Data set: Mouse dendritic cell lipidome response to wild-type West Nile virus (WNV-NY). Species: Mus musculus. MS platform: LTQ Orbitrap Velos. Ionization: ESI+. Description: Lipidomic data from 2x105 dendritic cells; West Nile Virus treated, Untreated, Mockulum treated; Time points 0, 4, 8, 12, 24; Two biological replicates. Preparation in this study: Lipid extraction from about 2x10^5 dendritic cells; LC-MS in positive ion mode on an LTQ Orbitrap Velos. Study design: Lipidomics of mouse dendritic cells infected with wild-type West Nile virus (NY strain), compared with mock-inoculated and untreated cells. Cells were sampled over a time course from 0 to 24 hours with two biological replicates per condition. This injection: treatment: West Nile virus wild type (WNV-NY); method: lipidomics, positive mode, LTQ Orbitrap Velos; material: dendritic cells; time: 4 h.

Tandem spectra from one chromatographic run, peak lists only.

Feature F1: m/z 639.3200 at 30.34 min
639.3183 (21), 583.2545 (100), 582.2517 (23), 527.1914 (25), 526.1885 (10), 395.0959 (6), 394.0940 (7), 393.0915 (4)

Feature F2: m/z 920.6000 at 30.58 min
903.7885 (12), 903.0487 (4), 862.5137 (7), 639.3107 (90), 638.3677 (67), 637.4183 (100), 582.2479 (5), 282.3057 (5)

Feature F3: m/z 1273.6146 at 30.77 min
637.3508 (100), 581.2534 (36), 525.1456 (15)

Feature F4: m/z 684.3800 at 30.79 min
639.3179 (49), 638.3193 (6), 583.2546 (100), 582.2523 (33), 569.4073 (10), 527.1913 (14), 526.1873 (9), 359.0326 (9)

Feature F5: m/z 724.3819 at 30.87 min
716.0925 (52), 713.2954 (41), 707.4197 (80), 706.5740 (100), 694.4061 (44), 689.5706 (65), 683.1996 (65), 637.6201 (57), 636.9125 (40), 532.9757 (43), 503.0360 (41), 444.7857 (48), 361.2208 (42), 271.0397 (37)

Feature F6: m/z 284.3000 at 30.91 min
267.2976 (100), 266.2931 (44), 249.2639 (54), 248.2908 (25), 247.3085 (7), 228.1981 (4)

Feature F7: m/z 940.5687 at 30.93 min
923.1047 (57), 904.9543 (51), 866.6301 (61), 846.7379 (35), 842.7220 (65), 819.6371 (62), 753.3077 (49), 695.0721 (60), 658.5541 (78), 657.4954 (67), 631.5145 (49), 622.0217 (100), 589.9343 (66), 305.2792 (49)

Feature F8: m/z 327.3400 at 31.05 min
251.0049 (5), 209.8615 (4), 201.9661 (5), 174.9938 (32), 163.0776 (4), 133.0868 (6), 126.9698 (5), 123.0317 (4), 98.9852 (100), 95.0866 (7)

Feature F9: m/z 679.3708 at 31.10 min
663.2141 (15), 662.3027 (100), 661.2891 (85), 649.6578 (37), 636.1802 (16), 621.2653 (42), 617.5384 (16), 605.3260 (19), 603.8723 (27), 594.2945 (27), 556.4526 (27), 537.3284 (17), 423.5210 (14), 397.0084 (23)

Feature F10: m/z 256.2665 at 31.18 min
240.1916 (17), 239.2107 (74), 224.2346 (100), 223.2811 (14), 200.9285 (7), 184.1730 (40), 183.1986 (7), 171.2132 (4), 156.0248 (7), 146.0927 (7), 142.1504 (29), 134.0078 (5), 124.0949 (8)

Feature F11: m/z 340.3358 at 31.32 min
332.6588 (24), 324.9929 (34), 323.3254 (54), 322.3404 (100), 320.3485 (32), 298.1599 (14), 284.3076 (16), 283.2330 (14), 282.0669 (13), 248.2838 (13), 242.2612 (24), 223.1339 (19), 211.1212 (15), 200.1877 (16)

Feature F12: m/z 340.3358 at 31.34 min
323.2951 (50), 322.3316 (100), 320.2861 (14), 312.9666 (9), 298.2402 (17), 285.1242 (12), 284.2025 (19), 283.1750 (9), 280.2729 (15), 267.2568 (11), 241.9997 (12), 224.2389 (12), 223.2343 (13), 186.0459 (14)

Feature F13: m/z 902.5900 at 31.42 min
885.8037 (100), 884.2650 (17), 853.6857 (10), 843.1976 (10), 830.6938 (10), 814.5693 (12), 712.6761 (7), 709.1306 (15), 621.6260 (36), 620.1862 (6), 603.5370 (63), 467.3382 (6), 397.1760 (14), 326.2415 (8)

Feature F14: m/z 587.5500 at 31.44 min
578.8898 (25), 570.4591 (63), 569.5927 (100), 555.4940 (16), 546.4878 (26), 528.6516 (21), 527.4617 (21), 489.4501 (29), 481.7384 (16), 446.8732 (16), 438.1809 (19), 412.3471 (19), 341.1814 (17), 306.1899 (15)

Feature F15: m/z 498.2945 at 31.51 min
489.4649 (10), 481.3836 (11), 480.4529 (21), 216.9931 (100)

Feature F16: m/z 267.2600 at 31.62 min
249.2627 (100), 248.2727 (19), 247.3092 (14), 192.2483 (4), 165.1653 (6), 153.1504 (6), 152.1338 (7), 151.1601 (5), 136.1584 (8), 112.1432 (7), 111.1439 (6), 110.0789 (8), 109.1119 (7), 95.1310 (9)

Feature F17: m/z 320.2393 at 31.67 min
317.2445 (40), 303.1916 (18), 302.0651 (100), 290.0073 (12), 284.2065 (11), 278.1693 (17), 262.9822 (13), 261.1394 (12), 260.2071 (25), 257.2102 (41), 236.7422 (10), 220.9724 (17), 154.0426 (11), 89.0857 (11)

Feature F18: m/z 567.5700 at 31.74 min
558.4183 (6), 550.3693 (8), 549.5247 (15), 529.3092 (5), 511.4265 (4), 509.4272 (13), 479.9469 (4), 457.2320 (6), 426.7467 (16), 286.3039 (26), 285.3517 (80), 284.2776 (100), 283.2683 (80), 267.3048 (5)

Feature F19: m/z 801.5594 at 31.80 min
784.5160 (28), 783.7397 (13), 728.4823 (5), 219.1355 (100), 203.1216 (8)

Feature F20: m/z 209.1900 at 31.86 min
191.1456 (100), 149.0444 (8), 135.1311 (14), 123.1391 (4), 121.1046 (6), 111.0690 (11), 109.1036 (9), 95.0241 (7)

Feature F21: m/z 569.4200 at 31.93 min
552.4690 (17), 551.3458 (17), 513.2313 (5), 509.4899 (4), 289.2161 (5), 288.2933 (100)

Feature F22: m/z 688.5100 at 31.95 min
675.1196 (11), 671.5080 (100), 670.4022 (70), 652.5110 (9), 645.4699 (9), 643.9100 (10), 604.2057 (8), 582.8887 (12), 571.9941 (8), 490.8466 (9), 483.4367 (15), 431.2269 (13), 415.3807 (14), 397.3211 (17)

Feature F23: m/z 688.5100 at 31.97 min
672.3271 (15), 671.4958 (100), 670.5134 (28), 666.2327 (12), 653.6105 (21), 483.4181 (23), 460.3631 (13), 433.0653 (17), 432.4105 (19), 431.1426 (22), 415.2774 (11), 407.1496 (14), 397.2963 (18), 345.1980 (10)

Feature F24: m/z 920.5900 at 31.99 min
912.0275 (32), 902.2748 (17), 890.3849 (12), 885.6531 (11), 884.5958 (11), 858.3586 (26), 748.8639 (17), 661.4280 (13), 657.2731 (15), 649.9294 (15), 639.4851 (53), 638.3466 (100), 637.4556 (31), 547.5862 (13)

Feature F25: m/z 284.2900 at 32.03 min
267.2782 (100), 266.3038 (11), 249.2776 (47), 248.2488 (9), 247.3014 (4)

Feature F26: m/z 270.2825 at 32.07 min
253.1796 (7), 252.1639 (17), 158.1375 (100)

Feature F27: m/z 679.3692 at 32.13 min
663.2623 (16), 662.4081 (88), 661.4531 (97), 649.3937 (16), 648.1344 (24), 643.3512 (20), 619.4746 (25), 605.7545 (17), 551.5342 (24), 498.8756 (18), 487.6632 (17), 455.3706 (16), 398.2278 (100), 183.9941 (22)

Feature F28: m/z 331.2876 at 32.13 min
329.1577 (8), 191.9798 (5), 176.9906 (17), 174.9947 (6), 169.0286 (5), 108.0456 (34), 98.9852 (100)

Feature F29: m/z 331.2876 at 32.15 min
314.2762 (5), 313.2888 (100), 254.9133 (21), 252.9388 (38)

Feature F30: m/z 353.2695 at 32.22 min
336.4118 (38), 335.4101 (100), 317.3139 (43), 307.2814 (13), 295.2818 (21), 293.1521 (12), 265.2308 (20), 253.2194 (15), 247.0680 (16), 197.1920 (11), 151.0776 (21), 125.1654 (10), 111.1194 (10), 109.1329 (37)

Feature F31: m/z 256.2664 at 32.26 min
249.2472 (20), 239.2097 (49), 238.2646 (100), 228.2352 (37), 197.2198 (12), 196.1585 (32), 181.1394 (13), 180.0548 (17), 177.9968 (15), 177.0352 (23), 127.1581 (14), 109.1292 (19), 103.0173 (14), 102.0648 (17)

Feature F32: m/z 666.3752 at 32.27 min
621.3160 (100), 565.2534 (15), 509.1900 (38), 453.1261 (7), 433.1572 (4), 335.1805 (10), 279.1171 (9), 271.2085 (6)

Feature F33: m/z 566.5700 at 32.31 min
557.9743 (29), 549.4929 (57), 548.4955 (55), 531.2843 (30), 521.4532 (28), 511.4320 (19), 510.3239 (95), 509.4851 (28), 490.1056 (20), 481.7349 (21), 285.2498 (64), 284.1970 (54), 283.3344 (100), 282.2634 (96)

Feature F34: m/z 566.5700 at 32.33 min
551.1868 (24), 549.4072 (68), 548.4813 (60), 544.2593 (21), 531.2282 (38), 513.2521 (21), 510.2323 (87), 482.4584 (40), 450.0422 (68), 396.3224 (18), 285.3166 (50), 284.2589 (100), 283.3380 (97), 282.3336 (70)

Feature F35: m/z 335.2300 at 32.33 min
333.1874 (13), 266.7271 (10), 206.7679 (8), 149.0248 (100), 126.9607 (8)

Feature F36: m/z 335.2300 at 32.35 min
317.3356 (69), 316.2693 (12), 299.2485 (30), 291.1055 (13), 279.1121 (24), 243.1902 (9), 233.0636 (52), 223.0003 (72), 217.1065 (9), 205.1382 (100), 195.1158 (28), 175.1981 (12), 149.0901 (58), 113.0810 (12)

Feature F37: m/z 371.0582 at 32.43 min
355.1589 (30), 353.1682 (26), 329.9829 (5), 328.9909 (100), 310.8913 (11), 295.0842 (12), 268.9850 (4), 259.2055 (9), 241.1342 (4), 194.9758 (23)

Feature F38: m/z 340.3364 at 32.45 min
324.9189 (6), 323.3541 (100), 322.3200 (75), 299.3322 (8), 285.3304 (11), 283.2391 (6), 269.2226 (87), 266.2302 (6), 247.1880 (9), 193.2255 (6), 186.0745 (6), 183.1056 (6), 177.2081 (6), 172.1073 (9)

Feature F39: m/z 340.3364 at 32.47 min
323.2592 (86), 322.3126 (67), 305.2778 (12), 304.3797 (6), 301.2103 (5), 295.2150 (5), 287.2961 (20), 281.1573 (9), 280.2371 (10), 270.0421 (7), 269.2998 (100), 268.2689 (6), 267.1358 (9), 249.3153 (5)

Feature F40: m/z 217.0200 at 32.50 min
199.1831 (100), 189.2206 (12), 188.1809 (9), 176.0123 (25), 175.1793 (32), 173.1370 (39), 171.2218 (5), 167.1747 (11), 161.0572 (5), 159.1094 (5), 155.1483 (40), 143.1385 (18), 111.1286 (20), 104.9329 (7)

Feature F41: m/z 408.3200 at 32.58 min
391.2495 (24), 390.2564 (25), 363.2532 (100), 349.2425 (6), 348.2212 (15), 251.0272 (5), 250.0515 (5), 247.1316 (4)

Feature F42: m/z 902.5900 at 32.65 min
885.8561 (46), 884.3925 (27), 880.2180 (8), 859.1375 (7), 845.2887 (22), 833.3970 (18), 823.0686 (8), 772.6200 (14), 728.6464 (12), 624.6671 (8), 603.7094 (100), 581.7134 (9), 521.7847 (7), 381.2006 (14)

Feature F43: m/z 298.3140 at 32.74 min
281.9677 (11), 281.1495 (99), 280.1815 (100), 263.2424 (30), 262.2566 (16), 255.3021 (6), 253.1265 (7), 245.2724 (10), 242.2709 (13), 239.2383 (8), 186.2259 (17), 164.1317 (7), 157.1703 (6), 151.1446 (10)

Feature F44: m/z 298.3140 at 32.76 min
282.0778 (9), 281.2101 (100), 280.2456 (66), 276.3038 (7), 266.2943 (7), 263.2578 (30), 262.2556 (19), 256.1635 (6), 253.1606 (11), 245.2428 (24), 238.1156 (7), 211.1714 (5), 197.2162 (6), 186.1857 (25)

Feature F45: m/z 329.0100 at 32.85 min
268.2664 (12), 195.0381 (17), 176.9908 (10), 174.9939 (19), 98.9853 (100)

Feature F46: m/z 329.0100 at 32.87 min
311.1763 (22), 268.3022 (9), 252.9504 (100), 250.9737 (49), 176.9015 (5), 175.0126 (15)

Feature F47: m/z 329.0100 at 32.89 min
320.3345 (4), 311.2076 (14), 268.2588 (20), 252.9468 (100), 251.0041 (33), 176.9589 (7), 175.0341 (6)

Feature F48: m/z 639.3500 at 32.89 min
618.6110 (4), 583.2538 (100), 582.2536 (14), 527.1924 (14)

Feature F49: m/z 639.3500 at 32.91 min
622.4618 (14), 621.6769 (8), 620.6364 (6), 584.2177 (5), 583.2457 (100), 582.3784 (33), 527.3433 (4)

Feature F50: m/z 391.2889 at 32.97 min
374.3074 (11), 373.3700 (18), 331.9629 (5), 285.3409 (11), 279.1875 (100), 261.1400 (21), 220.9495 (5), 195.1501 (32), 167.0232 (34), 156.1361 (14), 148.9680 (76), 133.0403 (7), 113.0244 (34), 89.0692 (9)

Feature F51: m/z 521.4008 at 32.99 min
521.4019 (65), 512.5385 (24), 505.2596 (16), 504.4047 (100), 503.4995 (76), 486.3616 (18), 475.7413 (20), 463.3876 (16), 462.3578 (8), 461.3732 (19), 449.6805 (26), 283.3536 (11), 253.0668 (11), 219.2193 (11)

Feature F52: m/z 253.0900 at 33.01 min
236.0924 (10), 235.2713 (100), 220.2672 (10), 217.2243 (25), 211.0148 (59), 207.2505 (14), 197.1066 (10), 195.0735 (42), 192.9656 (51), 176.9732 (28), 175.0513 (30), 151.1190 (8), 147.1635 (5), 135.1395 (8)

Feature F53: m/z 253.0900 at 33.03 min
235.2546 (100), 225.2017 (7), 217.2725 (20), 211.0786 (60), 210.2314 (7), 197.0475 (17), 195.0870 (28), 192.9736 (33), 191.0816 (8), 176.9854 (23), 175.1219 (8), 171.0243 (8), 147.1487 (14), 125.1172 (11)

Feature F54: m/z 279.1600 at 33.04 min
223.0538 (98), 185.9683 (38), 181.1596 (49), 172.0648 (31), 161.7987 (31), 152.1755 (27), 151.1877 (35), 149.1386 (32), 149.0244 (100), 147.8929 (32), 137.1333 (43), 131.8712 (29), 95.0866 (54), 90.0622 (31)

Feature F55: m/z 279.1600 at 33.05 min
262.1835 (13), 261.2140 (100), 250.9085 (11), 243.2000 (9), 237.2510 (9), 223.1679 (19), 205.9857 (7), 205.0769 (92), 195.1516 (7), 190.9847 (11), 167.0729 (18), 163.1683 (12), 151.1205 (9), 149.0995 (27)

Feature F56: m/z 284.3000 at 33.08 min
267.2015 (100), 266.2095 (77), 249.1931 (65), 248.2095 (38), 247.1914 (9), 152.1814 (5), 151.1735 (4)

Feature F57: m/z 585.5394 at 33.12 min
569.5519 (22), 568.4408 (100), 567.3864 (47), 550.5215 (14), 538.5435 (27), 527.7461 (28), 525.3117 (25), 500.3011 (30), 499.3082 (26), 458.3802 (16), 427.2741 (14), 312.2365 (25), 286.0312 (14), 250.0840 (13)

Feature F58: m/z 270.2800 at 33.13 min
253.1629 (7), 252.1674 (24), 158.1077 (100)

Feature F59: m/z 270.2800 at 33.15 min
270.2820 (18), 252.2112 (20), 158.1324 (100)

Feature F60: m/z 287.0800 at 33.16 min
287.0838 (80), 224.9677 (9), 222.9708 (5), 177.0693 (100), 160.9781 (6), 125.0010 (5)
